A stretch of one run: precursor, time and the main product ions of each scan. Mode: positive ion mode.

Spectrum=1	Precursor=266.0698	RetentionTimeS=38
Peak: 151.0408 / 59
Peak: 136.0632 / 269
Peak: 130.0489 / 46
Peak: 120.0188 / 51
Peak: 119.0171 / 999
Peak: 85.0300 / 150
Peak: 84.0466 / 72

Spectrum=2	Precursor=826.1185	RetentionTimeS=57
Peak: 623.0315 / 157
Peak: 622.0284 / 999
Peak: 205.0976 / 153
Peak: 188.0714 / 267

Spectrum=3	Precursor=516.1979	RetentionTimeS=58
Peak: 205.0973 / 191
Peak: 189.0750 / 131
Peak: 188.0712 / 999
Peak: 146.0606 / 159

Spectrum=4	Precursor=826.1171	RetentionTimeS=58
Peak: 623.0317 / 171
Peak: 622.0287 / 999
Peak: 205.0982 / 140
Peak: 188.0713 / 253

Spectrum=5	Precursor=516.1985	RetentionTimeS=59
Peak: 205.0971 / 179
Peak: 189.0747 / 133
Peak: 188.0711 / 999
Peak: 159.0897 / 41
Peak: 146.0600 / 95

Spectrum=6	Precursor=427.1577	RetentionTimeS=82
Peak: 427.1583 / 999
Peak: 265.1078 / 74
Peak: 247.0941 / 55
Peak: 203.0524 / 166

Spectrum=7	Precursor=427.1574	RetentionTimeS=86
Peak: 427.1579 / 999
Peak: 265.1025 / 76
Peak: 247.0891 / 41
Peak: 203.0528 / 106

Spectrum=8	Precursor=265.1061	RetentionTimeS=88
Peak: 251.0253 / 58
Peak: 245.0438 / 72
Peak: 227.0217 / 74
Peak: 219.0147 / 64
Peak: 209.0126 / 51
Peak: 201.0105 / 43
Peak: 191.0049 / 45
Peak: 140.0446 / 84
Peak: 139.0392 / 999
Peak: 123.0473 / 66
Peak: 116.9870 / 51
Peak: 110.9750 / 102
Peak: 98.9752 / 212

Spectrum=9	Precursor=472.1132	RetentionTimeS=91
Peak: 371.0694 / 61
Peak: 353.0582 / 56
Peak: 337.0876 / 100
Peak: 334.0796 / 123
Peak: 309.0281 / 43
Peak: 291.0856 / 158
Peak: 273.0791 / 64
Peak: 237.0289 / 56
Peak: 219.0163 / 97
Peak: 207.0657 / 47
Peak: 201.0063 / 92
Peak: 165.0565 / 85
Peak: 163.0410 / 50
Peak: 140.0435 / 95
Peak: 139.0394 / 999
Peak: 127.0403 / 86
Peak: 123.0458 / 158
Peak: 85.0301 / 74

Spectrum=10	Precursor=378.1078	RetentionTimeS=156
Peak: 286.0942 / 129
Peak: 271.0506 / 232
Peak: 258.0966 / 57
Peak: 254.0432 / 45
Peak: 253.0386 / 308
Peak: 246.1027 / 109
Peak: 240.0867 / 52
Peak: 237.0284 / 45
Peak: 236.0300 / 45
Peak: 235.0273 / 223
Peak: 230.1083 / 54
Peak: 219.0202 / 47
Peak: 217.0950 / 52
Peak: 216.0883 / 397
Peak: 208.0501 / 87
Peak: 193.0484 / 55
Peak: 179.0706 / 67
Peak: 145.0511 / 75
Peak: 143.0017 / 55
Peak: 138.0587 / 53
Peak: 137.0605 / 999
Peak: 127.0417 / 93
Peak: 97.0297 / 66
Peak: 85.0296 / 66

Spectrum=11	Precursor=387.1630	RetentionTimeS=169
Peak: 387.1634 / 753
Peak: 327.1403 / 97
Peak: 326.1684 / 166
Peak: 325.1624 / 999
Peak: 203.0528 / 41

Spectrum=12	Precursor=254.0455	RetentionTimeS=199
Peak: 146.0639 / 48
Peak: 121.0303 / 107
Peak: 120.0796 / 80
Peak: 120.0452 / 999
Peak: 98.9742 / 47
Peak: 92.0507 / 112

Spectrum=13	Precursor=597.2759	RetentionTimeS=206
Peak: 541.3082 / 58
Peak: 433.1145 / 52
Peak: 431.1922 / 55
Peak: 397.0939 / 48
Peak: 378.1479 / 53
Peak: 377.1485 / 128
Peak: 367.0810 / 43
Peak: 313.0687 / 91
Peak: 262.1172 / 80
Peak: 259.0921 / 57
Peak: 245.0930 / 126
Peak: 234.1256 / 72
Peak: 230.0780 / 76
Peak: 217.0968 / 238
Peak: 215.1039 / 41
Peak: 214.1303 / 47
Peak: 197.1043 / 94
Peak: 187.1086 / 84
Peak: 175.0858 / 69
Peak: 148.0609 / 83
Peak: 130.0518 / 53
Peak: 121.0848 / 103
Peak: 120.0814 / 999
Peak: 102.0559 / 42

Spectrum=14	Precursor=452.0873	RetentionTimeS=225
Peak: 434.1193 / 70
Peak: 433.1119 / 157
Peak: 415.1047 / 198
Peak: 405.0508 / 209
Peak: 398.0987 / 125
Peak: 397.0926 / 250
Peak: 391.0333 / 67
Peak: 388.0396 / 71
Peak: 387.0378 / 268
Peak: 379.0750 / 63
Peak: 373.0205 / 156
Peak: 370.0262 / 66
Peak: 369.0286 / 295
Peak: 367.0825 / 142
Peak: 355.0140 / 135
Peak: 351.0857 / 101
Peak: 351.0158 / 190
Peak: 345.0328 / 62
Peak: 343.0816 / 159
Peak: 337.0691 / 126
Peak: 337.0084 / 73
Peak: 329.0687 / 140
Peak: 325.0782 / 69
Peak: 314.0757 / 205
Peak: 313.0707 / 999
Peak: 299.0576 / 90
Peak: 297.0746 / 67
Peak: 284.0681 / 120
Peak: 283.0585 / 279
Peak: 243.0668 / 91
Peak: 219.0291 / 75
Peak: 195.0301 / 84
Peak: 153.0164 / 70
Peak: 143.1200 / 111
Peak: 121.0275 / 162
Peak: 120.0817 / 245

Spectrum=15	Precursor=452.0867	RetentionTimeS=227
Peak: 437.0856 / 258
Peak: 419.0723 / 86
Peak: 417.0507 / 240
Peak: 411.0359 / 105
Peak: 405.0508 / 146
Peak: 399.0395 / 319
Peak: 387.0421 / 303
Peak: 381.0295 / 328
Peak: 379.0805 / 107
Peak: 369.0287 / 421
Peak: 367.0840 / 81
Peak: 365.0633 / 128
Peak: 363.0166 / 133
Peak: 359.0345 / 96
Peak: 353.0580 / 85
Peak: 351.0174 / 350
Peak: 337.0709 / 314
Peak: 325.0689 / 104
Peak: 323.0922 / 165
Peak: 315.0779 / 111
Peak: 314.0749 / 168
Peak: 313.0710 / 999
Peak: 309.0810 / 125
Peak: 299.0568 / 107
Peak: 297.0764 / 98
Peak: 295.0581 / 104
Peak: 284.0646 / 104
Peak: 283.0614 / 345
Peak: 271.0580 / 93
Peak: 219.0238 / 85
Peak: 205.0514 / 120
Peak: 195.0305 / 113
Peak: 163.0379 / 162
Peak: 143.1208 / 100
Peak: 121.0281 / 308
Peak: 120.0835 / 115

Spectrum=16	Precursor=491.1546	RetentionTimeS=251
Peak: 489.2683 / 63
Peak: 441.1227 / 62
Peak: 424.1083 / 63
Peak: 423.1012 / 116
Peak: 405.0992 / 195
Peak: 393.0969 / 80
Peak: 387.0849 / 91
Peak: 377.1055 / 83
Peak: 375.0861 / 209
Peak: 371.1142 / 67
Peak: 364.0942 / 93
Peak: 363.0880 / 387
Peak: 359.0907 / 54
Peak: 353.0965 / 62
Peak: 350.1132 / 51
Peak: 349.1115 / 167
Peak: 349.0693 / 53
Peak: 347.1390 / 68
Peak: 340.0896 / 63
Peak: 339.0866 / 514
Peak: 339.0462 / 52
Peak: 337.0695 / 53
Peak: 336.0997 / 59
Peak: 335.0887 / 130
Peak: 332.0843 / 150
Peak: 331.0818 / 999
Peak: 325.0713 / 59
Peak: 323.0884 / 53
Peak: 321.0763 / 49
Peak: 316.0547 / 68
Peak: 310.0861 / 105
Peak: 309.0758 / 769
Peak: 309.0423 / 63
Peak: 296.0687 / 50
Peak: 285.1827 / 86
Peak: 137.0947 / 56

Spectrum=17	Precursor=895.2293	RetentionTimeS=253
Peak: 464.1275 / 81
Peak: 463.1238 / 339
Peak: 446.1171 / 160
Peak: 445.1147 / 685
Peak: 434.1184 / 136
Peak: 433.1125 / 496
Peak: 428.1093 / 87
Peak: 427.1036 / 497
Peak: 416.1070 / 241
Peak: 415.1028 / 999
Peak: 410.0949 / 80
Peak: 409.0921 / 325
Peak: 398.0943 / 76
Peak: 397.0919 / 315
Peak: 391.0826 / 124
Peak: 380.0894 / 89
Peak: 379.0807 / 327
Peak: 368.0858 / 81
Peak: 367.0812 / 358
Peak: 349.0710 / 241
Peak: 343.0821 / 203
Peak: 338.0734 / 60
Peak: 337.0719 / 266
Peak: 326.0734 / 76
Peak: 325.0711 / 289
Peak: 314.0742 / 114
Peak: 313.0715 / 531
Peak: 309.0618 / 62
Peak: 295.0607 / 269
Peak: 283.0659 / 95
Peak: 265.0701 / 64
Peak: 247.0609 / 89
Peak: 235.0574 / 59
Peak: 205.0497 / 108
Peak: 181.0505 / 60
Peak: 121.0296 / 67

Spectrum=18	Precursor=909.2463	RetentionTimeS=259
Peak: 478.1424 / 126
Peak: 477.1403 / 510
Peak: 460.1325 / 257
Peak: 459.1298 / 999
Peak: 442.1225 / 192
Peak: 441.1188 / 626
Peak: 434.1166 / 129
Peak: 433.1145 / 517
Peak: 424.1130 / 81
Peak: 423.1073 / 366
Peak: 416.1075 / 155
Peak: 415.1028 / 627
Peak: 405.0961 / 212
Peak: 397.0917 / 213
Peak: 394.1006 / 75
Peak: 393.0980 / 233
Peak: 381.0981 / 196
Peak: 379.0823 / 81
Peak: 367.0815 / 178
Peak: 363.0874 / 297
Peak: 357.0981 / 257
Peak: 340.0913 / 132
Peak: 339.0877 / 523
Peak: 337.0705 / 203
Peak: 327.0867 / 100
Peak: 323.0785 / 297
Peak: 313.0718 / 306
Peak: 309.0769 / 331
Peak: 305.0673 / 110
Peak: 297.0974 / 144
Peak: 287.0555 / 102
Peak: 283.0604 / 82
Peak: 275.0540 / 81
Peak: 245.0456 / 115
Peak: 221.0454 / 103
Peak: 121.0283 / 92

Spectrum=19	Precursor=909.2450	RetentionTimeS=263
Peak: 478.1422 / 118
Peak: 477.1397 / 414
Peak: 460.1327 / 298
Peak: 459.1289 / 999
Peak: 442.1219 / 148
Peak: 441.1180 / 538
Peak: 434.1177 / 111
Peak: 433.1130 / 413
Peak: 424.1112 / 81
Peak: 423.1068 / 380
Peak: 416.1067 / 155
Peak: 415.1033 / 609
Peak: 405.0969 / 153
Peak: 397.0925 / 192
Peak: 393.0976 / 253
Peak: 381.0959 / 192
Peak: 379.0822 / 96
Peak: 367.0822 / 115
Peak: 364.0928 / 75
Peak: 363.0877 / 308
Peak: 357.0988 / 225
Peak: 340.0909 / 77
Peak: 339.0868 / 450
Peak: 337.0713 / 152
Peak: 327.0868 / 87
Peak: 323.0769 / 240
Peak: 313.0712 / 254
Peak: 309.0764 / 261
Peak: 305.0678 / 82
Peak: 297.0963 / 138
Peak: 287.0533 / 90
Peak: 283.0608 / 71
Peak: 279.0867 / 106
Peak: 245.0469 / 119
Peak: 221.0444 / 95
Peak: 219.0645 / 98

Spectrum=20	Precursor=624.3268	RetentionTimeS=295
Peak: 622.0292 / 999
Peak: 558.0166 / 45
Peak: 540.0067 / 108
Peak: 477.9899 / 43

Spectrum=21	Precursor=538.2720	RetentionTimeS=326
Peak: 538.2685 / 42
Peak: 385.1884 / 70
Peak: 368.1833 / 293
Peak: 367.1792 / 999
Peak: 349.2396 / 44
Peak: 349.1700 / 77
Peak: 331.1615 / 47
Peak: 275.2027 / 82
Peak: 269.1734 / 85
Peak: 269.1052 / 107
Peak: 259.1243 / 64
Peak: 251.0961 / 45
Peak: 241.1096 / 41
Peak: 195.1395 / 57
Peak: 147.1172 / 59

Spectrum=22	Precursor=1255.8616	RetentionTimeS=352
Peak: 1255.8632 / 249
Peak: 1212.8538 / 41
Peak: 1212.5143 / 68
Peak: 1212.1774 / 81
Peak: 1211.8494 / 80
Peak: 480.3180 / 51
Peak: 381.2484 / 56
Peak: 374.1709 / 93
Peak: 366.1681 / 193
Peak: 270.1825 / 118
Peak: 268.1667 / 43
Peak: 204.1058 / 101
Peak: 203.1029 / 999
Peak: 183.1490 / 55
Peak: 171.1152 / 46
Peak: 136.0770 / 75
Peak: 104.0538 / 126
Peak: 86.0983 / 91

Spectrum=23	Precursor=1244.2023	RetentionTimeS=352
Peak: 1244.1978 / 122
Peak: 1211.5149 / 59
Peak: 1211.1785 / 62
Peak: 1210.8481 / 62
Peak: 438.2081 / 60
Peak: 437.2054 / 309
Peak: 374.1716 / 56
Peak: 275.1442 / 127
Peak: 274.1402 / 999
Peak: 270.1820 / 67
Peak: 256.1312 / 53
Peak: 199.1079 / 83
Peak: 177.0878 / 60
Peak: 171.1122 / 58
Peak: 136.0761 / 42
Peak: 72.0832 / 66

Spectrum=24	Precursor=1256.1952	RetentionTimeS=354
Peak: 1256.1943 / 160
Peak: 1212.8522 / 41
Peak: 1212.1772 / 43
Peak: 1211.8413 / 49
Peak: 480.3151 / 53
Peak: 381.2495 / 42
Peak: 374.1713 / 70
Peak: 366.1661 / 184
Peak: 270.1823 / 103
Peak: 268.1686 / 41
Peak: 204.1075 / 105
Peak: 203.1032 / 999
Peak: 185.1651 / 62
Peak: 183.1494 / 64
Peak: 136.0761 / 83
Peak: 104.0549 / 106
Peak: 86.0987 / 146

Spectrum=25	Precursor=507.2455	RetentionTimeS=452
Peak: 507.2455 / 999
Peak: 479.2122 / 49
Peak: 462.2063 / 93
Peak: 461.2071 / 345
Peak: 341.1899 / 51
Peak: 227.0074 / 77
Peak: 170.9793 / 223

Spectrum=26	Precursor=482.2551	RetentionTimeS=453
Peak: 467.2515 / 110
Peak: 439.2216 / 117
Peak: 377.2680 / 379
Peak: 338.2760 / 176
Peak: 337.2722 / 999
Peak: 223.0332 / 342
Peak: 201.0530 / 174
Peak: 183.0425 / 292
Peak: 155.0122 / 174
Peak: 148.9979 / 775
Peak: 133.1010 / 109

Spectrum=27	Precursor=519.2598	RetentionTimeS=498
Peak: 519.2616 / 999
Peak: 363.1769 / 179
Peak: 307.1130 / 92
Peak: 251.0524 / 100

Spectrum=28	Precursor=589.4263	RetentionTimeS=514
Peak: 589.4291 / 999
Peak: 587.5425 / 178
Peak: 558.0192 / 44

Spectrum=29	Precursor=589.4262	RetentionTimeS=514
Peak: 589.4299 / 999
Peak: 587.5485 / 233
Peak: 558.0187 / 40

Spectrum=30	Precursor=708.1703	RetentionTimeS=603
Peak: 708.1707 / 519
Peak: 707.4631 / 62
Peak: 707.1675 / 999

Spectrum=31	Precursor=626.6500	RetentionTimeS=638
Peak: 625.0382 / 66
Peak: 624.0321 / 672
Peak: 623.0306 / 999
Peak: 622.0288 / 42
Peak: 559.0197 / 61
Peak: 541.0084 / 132
Peak: 478.9934 / 52
Peak: 416.9711 / 43
Peak: 190.9025 / 77

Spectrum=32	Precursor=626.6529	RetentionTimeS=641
Peak: 625.0383 / 73
Peak: 624.0341 / 796
Peak: 623.0330 / 999
Peak: 559.0227 / 76
Peak: 542.0122 / 74
Peak: 541.0139 / 146
Peak: 540.0076 / 66
Peak: 416.9738 / 51
Peak: 414.9788 / 45
Peak: 394.9738 / 45
Peak: 190.9052 / 103

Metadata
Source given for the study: food metagenome
Mass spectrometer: maXis
Method: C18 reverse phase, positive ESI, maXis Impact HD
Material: food
Extract: ethanol-water
Study: GFOP - Food - Plate1-26;28
Keywords: Food, Global FoodOmics, GFOP, Beverage
MassIVE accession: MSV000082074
